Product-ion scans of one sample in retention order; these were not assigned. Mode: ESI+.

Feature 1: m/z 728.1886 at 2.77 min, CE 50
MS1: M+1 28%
large (above 25% of base peak): m/z 82.099 83.948 143.029 157.036 283.910 498.151 521.140 594.167 656.168

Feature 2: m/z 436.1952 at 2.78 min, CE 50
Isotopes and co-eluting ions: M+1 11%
large (above 25% of base peak): m/z 63.785 64.566 69.654 73.154 86.399 190.754 411.960 417.595

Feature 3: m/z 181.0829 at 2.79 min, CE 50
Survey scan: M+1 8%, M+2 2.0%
large (above 25% of base peak): m/z 45.045 62.325 65.418 65.971 125.662 162.596 174.706

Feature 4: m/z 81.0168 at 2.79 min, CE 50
large (above 25% of base peak): m/z 81.017
small (below 25%): m/z 47.067 54.034 63.007 65.994

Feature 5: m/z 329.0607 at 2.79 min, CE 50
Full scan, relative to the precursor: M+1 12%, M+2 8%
large (above 25% of base peak): m/z 52.797 58.594 93.987 116.781 152.126 164.041 281.575 284.611 293.429

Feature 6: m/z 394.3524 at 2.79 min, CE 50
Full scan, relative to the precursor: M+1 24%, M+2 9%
large (above 25% of base peak): m/z 101.986 256.280 374.891 394.352

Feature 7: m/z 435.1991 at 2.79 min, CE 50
large (above 25% of base peak): m/z 50.104 63.617 225.950

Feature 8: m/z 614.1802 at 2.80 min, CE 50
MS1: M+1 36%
large (above 25% of base peak): m/z 495.146 496.154 555.167 614.180
small (below 25%): m/z 466.104 479.116 480.126 481.132 494.142

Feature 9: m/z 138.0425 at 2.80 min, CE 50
large (above 25% of base peak): m/z 55.934 95.043 110.035 111.038 114.971 120.040
small (below 25%): m/z 83.043

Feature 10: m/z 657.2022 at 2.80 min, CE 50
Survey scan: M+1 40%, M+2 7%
large (above 25% of base peak): m/z 90.728 98.457 104.639 133.512 211.588 273.852

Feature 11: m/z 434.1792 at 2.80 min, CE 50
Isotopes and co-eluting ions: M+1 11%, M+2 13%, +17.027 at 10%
large (above 25% of base peak): m/z 50.344 55.380 67.325 70.035 174.065 192.754 204.557

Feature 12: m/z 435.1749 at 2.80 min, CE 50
large (above 25% of base peak): m/z 71.435 86.947 112.441 361.864

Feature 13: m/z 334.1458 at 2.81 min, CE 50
large (above 25% of base peak): m/z 91.054 92.058 173.831

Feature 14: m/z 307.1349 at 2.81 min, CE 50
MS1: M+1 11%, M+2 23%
large (above 25% of base peak): m/z 101.041 122.071 144.051 164.082 200.078
small (below 25%): m/z 116.019

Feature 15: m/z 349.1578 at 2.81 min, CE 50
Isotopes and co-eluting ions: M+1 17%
large (above 25% of base peak): m/z 55.386 59.060 66.233 104.306 111.859 130.588

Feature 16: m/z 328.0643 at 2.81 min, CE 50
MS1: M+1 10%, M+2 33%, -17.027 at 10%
large (above 25% of base peak): m/z 51.746 154.650 229.197 308.531

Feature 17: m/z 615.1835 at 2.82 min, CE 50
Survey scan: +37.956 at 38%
large (above 25% of base peak): m/z 496.150 497.155 556.170 615.182
small (below 25%): m/z 66.979 247.281 327.275 467.113 481.125 482.130 483.137 495.148 498.149 542.157 557.165

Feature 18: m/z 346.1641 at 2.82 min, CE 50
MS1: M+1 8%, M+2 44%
large (above 25% of base peak): m/z 75.905 96.027 192.395 339.712

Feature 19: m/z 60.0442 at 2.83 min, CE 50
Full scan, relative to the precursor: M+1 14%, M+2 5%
large (above 25% of base peak): m/z 43.018 60.044

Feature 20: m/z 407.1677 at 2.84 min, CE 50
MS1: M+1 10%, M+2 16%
large (above 25% of base peak): m/z 64.008 65.945 226.074 229.120 244.084

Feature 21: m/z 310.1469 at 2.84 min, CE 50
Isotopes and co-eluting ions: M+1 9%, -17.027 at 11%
large (above 25% of base peak): m/z 58.574 64.790 70.834 77.233 78.885 80.500 101.041 170.372 189.413 254.810

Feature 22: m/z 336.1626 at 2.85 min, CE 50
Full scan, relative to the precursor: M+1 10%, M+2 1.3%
large (above 25% of base peak): m/z 52.696 55.453 59.865 64.090 71.987 96.670

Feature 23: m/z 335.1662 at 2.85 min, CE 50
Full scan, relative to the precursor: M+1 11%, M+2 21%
large (above 25% of base peak): m/z 57.647 62.707 65.060 65.214 114.673 194.331 228.435 248.735

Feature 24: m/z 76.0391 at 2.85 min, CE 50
large (above 25% of base peak): m/z 47.290 76.039

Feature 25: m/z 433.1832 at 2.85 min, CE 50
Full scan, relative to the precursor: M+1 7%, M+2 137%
large (above 25% of base peak): m/z 61.401 72.214 84.135 89.013 90.039 102.829 166.306 175.987 222.519

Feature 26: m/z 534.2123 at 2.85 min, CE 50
large (above 25% of base peak): m/z 61.027 73.725 85.092 88.245

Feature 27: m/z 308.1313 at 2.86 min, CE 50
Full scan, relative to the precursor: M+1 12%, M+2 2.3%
large (above 25% of base peak): m/z 101.040 145.047 201.073
small (below 25%): m/z 101.033 115.037 171.065 219.084

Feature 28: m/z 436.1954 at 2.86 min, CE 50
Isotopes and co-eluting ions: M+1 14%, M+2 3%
large (above 25% of base peak): m/z 56.327 65.856 146.198 240.336 328.255 407.782

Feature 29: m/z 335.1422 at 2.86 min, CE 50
large (above 25% of base peak): m/z 53.293 100.231 105.480 118.615 123.708 146.052 189.707 263.472 293.565

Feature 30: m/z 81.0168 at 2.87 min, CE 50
large (above 25% of base peak): m/z 81.017
small (below 25%): m/z 45.435 63.007 65.994 76.792

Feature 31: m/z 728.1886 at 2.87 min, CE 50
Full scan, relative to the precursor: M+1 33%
large (above 25% of base peak): m/z 303.344 399.062 521.142 594.166
small (below 25%): m/z 123.975 217.152 638.152

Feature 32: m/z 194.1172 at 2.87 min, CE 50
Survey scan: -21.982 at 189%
large (above 25% of base peak): m/z 58.065 107.050 135.044 194.118

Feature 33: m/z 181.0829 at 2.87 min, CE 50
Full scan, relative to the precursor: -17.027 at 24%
large (above 25% of base peak): m/z 108.343

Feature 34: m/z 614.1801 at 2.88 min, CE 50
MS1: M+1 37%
large (above 25% of base peak): m/z 495.146 496.154 555.167 614.180
small (below 25%): m/z 466.109 480.122 481.134 494.138 555.277

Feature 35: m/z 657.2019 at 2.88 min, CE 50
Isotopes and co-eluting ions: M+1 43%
large (above 25% of base peak): m/z 135.427 184.266 312.725 339.329

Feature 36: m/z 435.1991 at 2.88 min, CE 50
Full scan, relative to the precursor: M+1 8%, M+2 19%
large (above 25% of base peak): m/z 93.958 230.813 328.076 340.329 404.379

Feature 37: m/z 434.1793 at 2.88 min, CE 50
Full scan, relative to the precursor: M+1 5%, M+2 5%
large (above 25% of base peak): m/z 53.235 53.320 55.796 61.494 133.038

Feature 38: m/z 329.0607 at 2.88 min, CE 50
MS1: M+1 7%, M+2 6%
large (above 25% of base peak): m/z 99.870 130.260

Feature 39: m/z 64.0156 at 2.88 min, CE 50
large (above 25% of base peak): m/z 41.210

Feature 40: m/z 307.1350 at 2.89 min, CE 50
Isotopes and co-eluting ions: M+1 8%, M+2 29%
large (above 25% of base peak): m/z 94.174 120.524 144.051 200.079 209.929

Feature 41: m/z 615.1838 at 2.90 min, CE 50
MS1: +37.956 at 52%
large (above 25% of base peak): m/z 496.151 497.156 556.172 615.183
small (below 25%): m/z 467.117 481.123 482.134 495.147 498.151 555.178 557.165

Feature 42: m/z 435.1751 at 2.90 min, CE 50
large (above 25% of base peak): m/z 57.902 62.947 132.028 209.113 261.862

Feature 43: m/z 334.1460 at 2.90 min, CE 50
large (above 25% of base peak): m/z 58.065 59.068 91.054 92.057

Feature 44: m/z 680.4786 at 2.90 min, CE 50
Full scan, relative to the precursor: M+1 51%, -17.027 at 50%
large (above 25% of base peak): m/z 80.199 90.752 101.953 103.231 140.753 145.719 148.619 161.692 169.271 188.058 220.513 221.673 327.078

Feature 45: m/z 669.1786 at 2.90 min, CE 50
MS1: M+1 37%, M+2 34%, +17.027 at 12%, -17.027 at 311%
large (above 25% of base peak): m/z 97.050 150.937 195.813 298.869 498.148 506.713 557.156 616.175

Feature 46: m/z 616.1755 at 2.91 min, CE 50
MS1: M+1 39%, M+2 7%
large (above 25% of base peak): m/z 497.142 498.150 557.163 616.176
small (below 25%): m/z 468.102 482.118 483.126 496.134

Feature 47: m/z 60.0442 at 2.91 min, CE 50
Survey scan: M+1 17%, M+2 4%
large (above 25% of base peak): m/z 43.018 60.044

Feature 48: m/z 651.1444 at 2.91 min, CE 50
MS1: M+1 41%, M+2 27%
large (above 25% of base peak): m/z 482.119 483.127 497.142 498.149 541.131 542.140 557.163 615.168 651.146
small (below 25%): m/z 467.099 468.103 481.110 495.130 496.129 555.148 556.157 592.133 600.142 616.177

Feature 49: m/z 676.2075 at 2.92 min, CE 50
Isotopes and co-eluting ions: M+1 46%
large (above 25% of base peak): m/z 76.784 87.642 104.957 109.617 228.421 410.640 454.074 498.153

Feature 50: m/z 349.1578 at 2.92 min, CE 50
large (above 25% of base peak): m/z 59.454 65.334 199.502 299.679

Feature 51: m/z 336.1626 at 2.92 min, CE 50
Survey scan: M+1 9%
large (above 25% of base peak): m/z 56.802 77.275 90.547 105.186 254.820

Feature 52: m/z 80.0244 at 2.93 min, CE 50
large (above 25% of base peak): m/z 80.025
small (below 25%): m/z 40.374

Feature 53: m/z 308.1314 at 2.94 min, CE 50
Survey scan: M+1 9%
large (above 25% of base peak): m/z 84.687 104.417 141.148 145.047

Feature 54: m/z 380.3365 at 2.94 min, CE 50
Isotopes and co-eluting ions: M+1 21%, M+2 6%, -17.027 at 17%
large (above 25% of base peak): m/z 53.068 75.274 91.161 195.869

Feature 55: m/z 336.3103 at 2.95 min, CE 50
large (above 25% of base peak): m/z 52.937 64.176 78.635 105.789 137.992 151.507

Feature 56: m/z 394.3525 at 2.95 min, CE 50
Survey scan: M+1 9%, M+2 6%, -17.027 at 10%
large (above 25% of base peak): m/z 56.890 57.034 110.141 134.097 162.885 284.840 374.341 394.347

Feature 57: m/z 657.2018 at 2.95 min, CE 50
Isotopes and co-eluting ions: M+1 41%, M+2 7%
large (above 25% of base peak): m/z 69.985 108.356 159.997 316.592 537.487

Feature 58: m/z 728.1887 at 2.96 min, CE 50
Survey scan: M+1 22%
large (above 25% of base peak): m/z 521.133 594.170 656.171
small (below 25%): m/z 93.106 107.947 113.862 174.026 249.768 498.150

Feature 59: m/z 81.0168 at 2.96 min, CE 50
large (above 25% of base peak): m/z 81.017
small (below 25%): m/z 45.942 54.034 63.006 65.994

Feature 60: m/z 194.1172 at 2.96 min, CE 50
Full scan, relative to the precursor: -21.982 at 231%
large (above 25% of base peak): m/z 76.943 118.017 135.044 194.118

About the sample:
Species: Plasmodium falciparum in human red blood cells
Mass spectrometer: Thermo Orbitrap Exploris 240
Run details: strain: PfD7-GFP; material: red blood cells; time: 12 h; dose: 41 µM; health: infected; chromatography: HILIC; Atlantis Premier BEH Z-HILIC (100 x 2.1mm, 1.7um)
Title: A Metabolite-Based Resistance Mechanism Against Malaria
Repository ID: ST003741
